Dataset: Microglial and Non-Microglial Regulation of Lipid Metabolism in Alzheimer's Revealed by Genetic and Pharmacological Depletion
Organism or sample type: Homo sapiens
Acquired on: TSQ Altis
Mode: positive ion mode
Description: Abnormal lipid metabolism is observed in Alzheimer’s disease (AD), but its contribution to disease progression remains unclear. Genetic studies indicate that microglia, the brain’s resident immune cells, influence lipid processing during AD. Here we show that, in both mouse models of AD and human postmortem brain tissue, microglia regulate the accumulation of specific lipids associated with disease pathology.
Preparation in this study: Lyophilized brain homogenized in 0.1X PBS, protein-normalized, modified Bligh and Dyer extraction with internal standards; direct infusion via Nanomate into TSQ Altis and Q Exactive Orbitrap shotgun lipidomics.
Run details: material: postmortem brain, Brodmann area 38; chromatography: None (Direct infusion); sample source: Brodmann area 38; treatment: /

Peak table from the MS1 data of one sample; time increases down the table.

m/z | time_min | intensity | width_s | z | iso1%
676.4 | 0.10 | 4.2e5 | 30 | - | -
572.1 | 0.12 | 6.4e5 | 10 | - | -
633.9 | 0.12 | 5.0e5 | 17 | - | -
687.0 | 0.12 | 4.7e5 | 17 | - | -
750.8 | 0.13 | 7.6e5 | 5 | - | -
674.6 | 0.15 | 6.0e5 | 17 | - | -
589.1 | 0.15 | 5.9e5 | 9 | - | -
607.1 | 0.15 | 5.2e5 | 7 | - | -
616.4 | 0.17 | 4.2e5 | 9 | - | -
750.4 | 0.18 | 6.8e5 | 15 | - | -
656.9 | 0.18 | 6.2e5 | 15 | - | -
744.8 | 0.18 | 5.9e5 | 52 | - | -
743.1 | 0.18 | 4.9e5 | 10 | - | -
669.2 | 0.22 | 9.6e5 | 7 | - | -
609.5 | 0.22 | 6.7e5 | 7 | - | -
985.1 | 0.23 | 6.4e5 | 5 | - | -
984.2 | 0.23 | 4.7e5 | 16 | - | -
709.6 | 0.25 | 9.2e5 | 4 | - | -
750.6 | 0.25 | 6.5e5 | 41 | - | -
581.7 | 0.25 | 4.8e5 | 19 | - | -
582.8 | 0.27 | 4.7e5 | 12 | - | -
688.7 | 0.27 | 4.7e5 | 11 | - | -
569.1 | 0.27 | 4.1e5 | 9 | - | -
614.2 | 0.28 | 4.6e5 | 296 | - | -
663.9 | 0.28 | 4.2e5 | 13 | - | -
964.7 | 0.30 | 4.7e5 | 22 | - | -
752.3 | 0.32 | 9.9e5 | 12 | - | -
629.1 | 0.32 | 4.4e5 | 22 | - | -
648.2 | 0.32 | 4.3e5 | 47 | - | -
621.0 | 0.33 | 7.1e5 | 12 | - | -
709.3 | 0.33 | 6.9e5 | 18 | - | -
715.9 | 0.33 | 5.2e5 | 12 | - | -
749.7 | 0.33 | 4.6e5 | 13 | - | -
713.2 | 0.33 | 4.6e5 | 7 | - | -
514.3 | 0.33 | 4.5e5 | 5 | - | -
689.4 | 0.35 | 5.2e5 | 13 | - | -
595.6 | 0.35 | 4.5e5 | 7 | - | -
603.4 | 0.37 | 5.0e5 | 27 | - | -
606.7 | 0.37 | 5.0e5 | 11 | - | -
705.2 | 0.37 | 4.9e5 | 13 | - | -
